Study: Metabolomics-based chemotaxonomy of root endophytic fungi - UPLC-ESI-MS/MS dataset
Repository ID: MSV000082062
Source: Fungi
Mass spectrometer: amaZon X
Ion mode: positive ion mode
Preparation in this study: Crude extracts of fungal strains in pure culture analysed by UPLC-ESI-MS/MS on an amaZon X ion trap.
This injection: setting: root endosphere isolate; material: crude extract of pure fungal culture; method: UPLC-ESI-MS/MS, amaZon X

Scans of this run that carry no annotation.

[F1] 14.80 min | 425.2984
s [>25%]: 241.156 / 269.190 / 367.179 / 393.277 / 407.333 / 423.223. m [5-25%]: 135.073 / 154.935 / 155.067 / 173.020 / 177.122 / 205.151 / 211.069 / 270.080 / 283.160 / 365.217 / 391.271 / 408.361.

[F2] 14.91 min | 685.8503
s [>25%]: 599.170 / 640.284 / 641.322 / 658.303 / 683.272. m [5-25%]: 196.003 / 274.178 / 329.241 / 396.126 / 527.147 / 538.334 / 541.397 / 597.293 / 625.403 / 655.365 / 666.213 / 683.534 / 684.343.

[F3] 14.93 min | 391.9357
s [>25%]: 173.079 / 265.130 / 266.129 / 267.136 / 268.142. m [5-25%]: 149.082 / 171.023 / 211.112 / 225.035 / 237.076 / 249.108 / 251.108 / 307.097 / 335.173 / 375.265. w [<5%]: 183.063 / 195.005 / 291.188.

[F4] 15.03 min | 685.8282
s [>25%]: 210.116 / 215.021 / 265.178 / 339.241 / 379.053 / 527.322 / 555.272 / 558.241 / 574.146 / 600.397 / 612.366 / 613.377 / 640.109 / 641.210 / 659.060 / 666.460 / 669.421 / 683.397.

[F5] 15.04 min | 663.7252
s [>25%]: 551.294 / 552.262 / 607.315 / 608.304. m [5-25%]: 495.245 / 496.278. w [<5%]: 336.125 / 497.223.

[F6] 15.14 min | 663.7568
s [>25%]: 495.242 / 551.295 / 552.227 / 607.306. m [5-25%]: 336.138 / 496.234 / 549.256 / 553.270 / 608.316. w [<5%]: 449.292 / 497.224 / 550.327.

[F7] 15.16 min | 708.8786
s [>25%]: 607.316 / 663.354 / 664.353. m [5-25%]: 608.302 / 663.602. w [<5%]: 551.328 / 552.244 / 609.294 / 665.328.

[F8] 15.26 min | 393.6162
s [>25%]: 268.161 / 269.143. m [5-25%]: 173.130 / 199.099 / 211.156 / 241.145 / 251.166 / 267.188 / 283.213 / 291.178 / 309.182 / 335.234 / 375.274. w [<5%]: 171.109 / 213.104 / 225.114 / 227.163 / 270.138.

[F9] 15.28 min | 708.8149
s [>25%]: 607.330 / 663.393 / 664.360. m [5-25%]: 608.323. w [<5%]: 552.294.

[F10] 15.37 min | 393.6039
s [>25%]: 268.126 / 269.121. m [5-25%]: 199.087 / 211.087 / 251.148 / 253.085 / 267.159 / 309.225 / 335.232. w [<5%]: 134.113 / 171.040 / 225.100 / 241.132 / 283.224 / 291.133 / 323.199 / 336.285 / 375.271.

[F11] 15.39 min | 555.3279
s [>25%]: 297.123 / 354.299 / 371.151 / 421.029 / 493.363 / 494.318 / 511.181 / 536.327 / 538.334. m [5-25%]: 270.087 / 313.160 / 411.334 / 435.338 / 441.242 / 449.200 / 467.253 / 497.201 / 508.426.

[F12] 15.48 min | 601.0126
s [>25%]: 599.246. m [5-25%]: 349.116. w [<5%]: 531.331.

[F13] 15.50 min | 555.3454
s [>25%]: 283.248 / 297.074 / 313.186 / 327.202 / 361.218 / 371.219 / 509.348 / 511.242 / 512.077 / 536.261 / 537.057 / 538.198 / 539.242. m [5-25%]: 285.983 / 324.181 / 354.435 / 385.163 / 539.004.

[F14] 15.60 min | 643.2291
s [>25%]: 471.271 / 499.309 / 623.351 / 624.390. m [5-25%]: 363.246 / 389.207 / 401.229 / 431.202 / 445.301 / 447.248 / 449.233 / 497.285 / 498.299 / 500.314 / 515.272 / 553.303 / 599.289 / 625.299.

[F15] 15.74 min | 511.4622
s [>25%]: 256.316 / 283.082 / 284.201 / 303.156 / 325.169 / 327.148 / 369.160 / 387.176 / 439.267 / 465.285 / 467.134 / 467.379 / 469.192 / 493.394 / 494.307 / 495.183. m [5-25%]: 257.204 / 507.242.

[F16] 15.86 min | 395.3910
s [>25%]: 269.129 / 311.189 / 377.290. m [5-25%]: 173.151 / 177.055 / 215.069 / 229.123 / 241.073 / 243.197 / 251.158 / 253.230 / 268.168 / 270.136 / 271.139 / 283.189 / 293.184 / 325.235 / 378.288.

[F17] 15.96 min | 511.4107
s [>25%]: 256.216 / 283.097 / 327.145 / 343.085 / 465.323 / 467.150 / 491.321 / 492.293 / 495.229. m [5-25%]: 227.238 / 298.053 / 303.029 / 395.224 / 465.091 / 466.309 / 493.344 / 494.367 / 495.438.

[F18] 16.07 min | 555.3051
s [>25%]: 519.375. m [5-25%]: 281.115 / 287.053 / 298.247 / 313.213 / 327.175 / 371.148 / 461.409 / 492.810 / 511.146 / 512.228 / 520.413 / 521.455 / 536.331 / 537.200 / 539.366 / 553.214 / 555.302.

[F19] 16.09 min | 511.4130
s [>25%]: 169.022 / 220.986 / 256.273 / 259.067 / 283.149 / 303.079 / 327.115 / 343.070 / 371.124 / 379.148 / 423.307 / 442.282 / 464.898 / 465.324 / 467.122 / 492.311 / 495.308 / 495.481.

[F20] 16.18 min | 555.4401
s [>25%]: 327.178 / 461.321 / 511.122 / 519.372 / 537.229. m [5-25%]: 230.178 / 259.083 / 347.193 / 352.236 / 367.117 / 371.174 / 385.683 / 386.151 / 467.330 / 510.302 / 512.114 / 520.341 / 538.713.

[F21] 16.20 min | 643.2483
s [>25%]: 337.211 / 351.171 / 361.127 / 407.194 / 427.164 / 473.148 / 474.145 / 475.193 / 499.334 / 516.255 / 537.316 / 556.255 / 599.232 / 600.236 / 623.397 / 624.408 / 625.264 / 626.237.

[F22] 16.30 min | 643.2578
s [>25%]: 214.230 / 423.206 / 429.223 / 473.081 / 475.190 / 476.028 / 499.214 / 501.271 / 516.387 / 556.259 / 559.288 / 581.211 / 599.181 / 625.425 / 626.403 / 639.331. m [5-25%]: 474.225 / 493.296.

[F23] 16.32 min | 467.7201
s [>25%]: 239.092 / 259.057 / 283.129 / 355.023 / 421.234 / 423.208 / 448.287 / 449.247 / 451.318. m [5-25%]: 159.959 / 393.054 / 405.098 / 422.172 / 433.295 / 447.436 / 450.310 / 450.889 / 452.333.

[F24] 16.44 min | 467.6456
s [>25%]: 177.075 / 239.095 / 259.024 / 283.190 / 311.050 / 354.939 / 356.056 / 405.236 / 421.047 / 421.301 / 423.276 / 449.166 / 451.235 / 465.258. m [5-25%]: 133.044 / 199.053 / 240.082 / 366.147.

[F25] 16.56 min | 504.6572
s [>25%]: 266.254. m [5-25%]: 256.235 / 267.224 / 349.129 / 381.105 / 422.440 / 459.247 / 489.213. w [<5%]: 485.188 / 486.217.

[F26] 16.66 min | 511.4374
s [>25%]: 239.182 / 251.070 / 256.215 / 283.135 / 303.050 / 327.120 / 371.151 / 373.211 / 379.294 / 385.177 / 387.205 / 401.290 / 423.171 / 465.311 / 467.153 / 493.162 / 493.431 / 495.355.

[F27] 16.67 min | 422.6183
s [>25%]: 336.216 / 337.231. m [5-25%]: 134.080 / 148.057 / 322.232 / 350.263 / 351.320 / 377.221. w [<5%]: 195.025 / 296.224 / 338.231 / 379.242.

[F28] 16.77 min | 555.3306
s [>25%]: 313.050 / 327.134 / 361.107 / 371.266 / 387.079 / 394.241 / 423.135 / 500.288 / 501.205 / 511.251 / 512.141 / 537.153 / 539.111. m [5-25%]: 297.096 / 315.135 / 467.110 / 509.161 / 553.195.

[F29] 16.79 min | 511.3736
s [>25%]: 256.055 / 256.271 / 257.320 / 283.181 / 284.127 / 300.930 / 303.031 / 327.170 / 335.171 / 343.079 / 371.104 / 423.239 / 465.269 / 467.182 / 495.254 / 507.221. m [5-25%]: 259.087 / 449.155.

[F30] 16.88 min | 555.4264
s [>25%]: 207.959 / 243.195 / 259.085 / 364.929 / 369.702 / 371.180 / 372.095 / 379.140 / 449.365 / 451.181 / 467.215 / 508.835 / 511.227 / 512.206 / 536.497 / 537.297 / 538.355 / 539.005.

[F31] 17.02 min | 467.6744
s [>25%]: 239.112 / 259.054 / 283.111 / 354.970 / 421.270 / 449.218 / 451.254. m [5-25%]: 161.187 / 173.111 / 178.134 / 215.137 / 290.180 / 339.166 / 381.806 / 409.467 / 423.161 / 450.470 / 451.018.

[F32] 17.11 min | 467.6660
s [>25%]: 239.126 / 259.064 / 283.163 / 355.138 / 421.350 / 422.244 / 423.182 / 450.348 / 451.241 / 464.140. m [5-25%]: 133.038 / 149.141 / 161.126 / 177.055 / 203.191 / 310.996 / 409.135 / 449.178.

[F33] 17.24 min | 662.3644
s [>25%]: 336.137 / 449.230 / 549.231 / 550.232. m [5-25%]: 218.098 / 337.154 / 354.132 / 406.163 / 424.238 / 450.222 / 511.278 / 517.289 / 518.281 / 543.289 / 551.251 / 607.255 / 642.420. w [<5%]: 219.074.

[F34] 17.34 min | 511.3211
s [>25%]: 177.060 / 283.108 / 303.083 / 327.083 / 343.152 / 371.092 / 377.235 / 381.210 / 423.065 / 425.122 / 441.134 / 449.205 / 465.318 / 467.124 / 468.136 / 495.214. m [5-25%]: 296.306 / 443.057.

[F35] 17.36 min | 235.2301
s [>25%]: 147.097 / 157.062 / 159.093 / 175.075 / 176.117 / 185.060 / 189.134 / 191.114 / 193.096 / 203.045 / 207.090. m [5-25%]: 119.037 / 131.080 / 133.079 / 151.038 / 161.073 / 179.024 / 217.040.

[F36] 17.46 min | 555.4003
s [>25%]: 241.960 / 327.058 / 387.171 / 494.168 / 511.222 / 512.152 / 536.551 / 537.146 / 537.359 / 538.428 / 539.166. m [5-25%]: 303.085 / 371.196 / 423.186 / 467.115 / 499.366 / 509.289 / 526.338.

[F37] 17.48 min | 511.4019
s [>25%]: 244.906 / 259.027 / 275.052 / 283.117 / 327.159 / 343.032 / 371.219 / 443.120 / 455.395 / 467.255 / 468.195 / 470.135 / 492.256 / 493.271 / 494.449 / 495.352 / 507.224. m [5-25%]: 257.288.

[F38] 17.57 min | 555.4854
s [>25%]: 371.200 / 511.184 / 537.191. m [5-25%]: 258.981 / 259.216 / 313.146 / 327.133 / 347.121 / 405.171 / 428.261 / 455.948 / 467.204 / 489.460 / 525.958 / 536.279 / 536.553 / 538.560 / 545.897.

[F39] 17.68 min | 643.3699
s [>25%]: 511.250 / 556.278 / 599.254 / 623.536 / 626.252 / 627.189 / 634.651 / 641.284. m [5-25%]: 335.276 / 423.222 / 449.177 / 463.316 / 545.331 / 549.322 / 557.356 / 563.318 / 625.397 / 626.625.

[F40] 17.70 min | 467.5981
s [>25%]: 168.066 / 217.196 / 259.054 / 283.153 / 355.027 / 374.718 / 405.104 / 407.267 / 409.294 / 421.350 / 423.171 / 448.650 / 448.916 / 449.211 / 451.225 / 462.059 / 465.078 / 465.522.

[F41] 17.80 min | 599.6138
s [>25%]: 285.025 / 303.137 / 360.785 / 475.313 / 537.298 / 555.176 / 577.583. m [5-25%]: 352.226 / 467.300 / 474.116 / 491.147 / 511.222 / 512.270 / 538.190 / 557.461 / 575.827 / 580.103 / 582.245.

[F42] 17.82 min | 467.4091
s [>25%]: 173.041 / 203.080 / 239.264 / 259.113 / 283.191 / 407.407 / 423.300 / 427.877 / 449.155 / 460.551 / 463.058 / 463.399 / 463.683 / 464.114 / 464.563 / 464.956 / 465.305 / 465.719.

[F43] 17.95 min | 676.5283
s [>25%]: 336.143 / 350.195 / 549.244 / 563.255. m [5-25%]: 218.104 / 337.208 / 339.109 / 351.149 / 354.152 / 449.225 / 463.240 / 550.329 / 564.256 / 565.258 / 576.358 / 656.567 / 659.433 / 665.624.

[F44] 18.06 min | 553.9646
s [>25%]: 318.180 / 353.241 / 371.241 / 391.147 / 404.959 / 471.834 / 480.459 / 510.961 / 511.235 / 529.961 / 531.488 / 532.131 / 534.269 / 535.306 / 536.982 / 541.303 / 543.624 / 544.397.

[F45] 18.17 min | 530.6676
s [>25%]: 515.425 / 516.406. m [5-25%]: 149.041 / 189.066 / 219.151 / 399.335 / 417.248 / 459.373 / 487.428 / 517.428. w [<5%]: 191.100 / 232.173 / 460.461 / 474.427.

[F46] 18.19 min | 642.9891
s [>25%]: 196.083 / 555.217 / 599.198 / 600.224 / 623.500 / 624.305. m [5-25%]: 197.206 / 405.358 / 415.241 / 467.216 / 547.489 / 556.258 / 581.157 / 622.742 / 624.544 / 624.750 / 625.315 / 626.367.

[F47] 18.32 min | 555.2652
s [>25%]: 467.212 / 511.245 / 524.972 / 525.960 / 537.345 / 537.714 / 538.474 / 538.994. m [5-25%]: 379.254 / 423.167 / 493.283 / 493.710 / 512.274 / 535.171 / 536.379 / 542.816 / 546.673 / 553.124.

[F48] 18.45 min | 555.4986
s [>25%]: 361.859 / 455.191 / 470.334 / 511.195 / 523.165 / 525.028 / 536.188 / 537.816 / 538.510 / 538.999 / 545.364 / 546.336. m [5-25%]: 468.048 / 491.299 / 494.027 / 512.235 / 523.560 / 527.376.

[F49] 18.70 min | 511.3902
s [>25%]: 413.355 / 448.304 / 455.523 / 467.226 / 483.662 / 489.189 / 490.158 / 490.544 / 491.273 / 491.748 / 492.256 / 492.791 / 493.120 / 494.193 / 494.736 / 502.123 / 502.696 / 503.405.

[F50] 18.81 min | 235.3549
s [>25%]: 147.047 / 157.084 / 159.110 / 175.095 / 176.071 / 185.057 / 189.132 / 191.115 / 203.019 / 207.080. m [5-25%]: 131.076 / 133.055 / 149.097 / 151.059 / 161.109 / 179.044 / 193.076 / 216.974.

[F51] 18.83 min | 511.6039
s [>25%]: 449.194 / 452.109 / 467.270 / 473.431 / 484.582 / 486.985 / 487.673 / 489.060 / 489.714 / 490.135 / 490.822 / 491.568 / 493.072 / 493.858 / 498.024 / 502.522 / 504.742 / 505.576.

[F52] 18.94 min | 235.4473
s [>25%]: 131.096 / 147.087 / 157.101 / 159.094 / 175.115 / 176.136 / 185.081 / 189.106 / 191.111 / 203.051 / 207.158. m [5-25%]: 119.067 / 139.011 / 151.094 / 165.051 / 179.090 / 193.090 / 217.054.

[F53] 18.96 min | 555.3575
s [>25%]: 361.864 / 362.837 / 467.190 / 493.236 / 494.605 / 507.831 / 508.221 / 509.760 / 511.237 / 512.182 / 517.758 / 525.942 / 529.583 / 536.070 / 537.025 / 539.062 / 545.447 / 552.628.

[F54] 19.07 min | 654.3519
s [>25%]: 196.049 / 210.103 / 214.023 / 527.180 / 541.253 / 626.330. m [5-25%]: 186.052 / 192.053 / 211.132 / 228.078 / 314.057 / 542.270 / 606.709 / 612.605 / 627.268 / 633.929 / 638.001 / 641.241.

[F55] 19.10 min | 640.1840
s [>25%]: 196.117 / 214.074 / 427.178 / 527.276 / 621.270. m [5-25%]: 196.961 / 314.053 / 399.153 / 415.150 / 427.306 / 428.198 / 444.920 / 445.232 / 528.194 / 538.553 / 612.274 / 613.143 / 622.215.

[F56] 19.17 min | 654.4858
s [>25%]: 196.102 / 210.156 / 214.076 / 228.164 / 441.316 / 526.228 / 541.220 / 626.253. m [5-25%]: 197.047 / 227.879 / 427.255 / 526.966 / 528.155 / 542.232 / 606.657 / 619.435 / 635.026 / 636.525.

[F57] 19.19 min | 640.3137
s [>25%]: 196.111 / 214.000 / 527.240. m [5-25%]: 186.090 / 197.144 / 314.103 / 414.303 / 427.223 / 429.160 / 499.153 / 528.047 / 593.054 / 611.912 / 612.409 / 613.153 / 621.183 / 622.222 / 628.804.

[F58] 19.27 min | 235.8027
s [>25%]: 131.066 / 147.085 / 159.116 / 175.088 / 176.091 / 185.050 / 189.075 / 191.153 / 203.098 / 207.060. m [5-25%]: 141.041 / 144.103 / 151.053 / 157.049 / 161.058 / 165.073 / 193.057 / 217.056.

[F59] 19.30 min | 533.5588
s [>25%]: 167.147 / 219.121 / 220.769 / 237.223 / 263.148 / 284.149 / 307.024 / 339.021 / 402.241 / 427.155 / 430.053 / 486.022 / 489.196 / 509.525 / 515.151 / 516.277 / 521.019 / 524.866.

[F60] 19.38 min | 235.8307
s [>25%]: 147.116 / 157.119 / 159.100 / 175.099 / 176.110 / 185.073 / 189.075 / 191.077 / 203.061. m [5-25%]: 119.099 / 131.107 / 144.033 / 151.056 / 165.059 / 179.039 / 193.138 / 207.078 / 217.081.

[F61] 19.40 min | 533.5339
s [>25%]: 176.929 / 215.103 / 232.157 / 283.107 / 327.150 / 445.267 / 462.102 / 486.154 / 487.930 / 489.222 / 506.278 / 513.303 / 513.673 / 514.103 / 515.066 / 515.277 / 516.789 / 520.242.
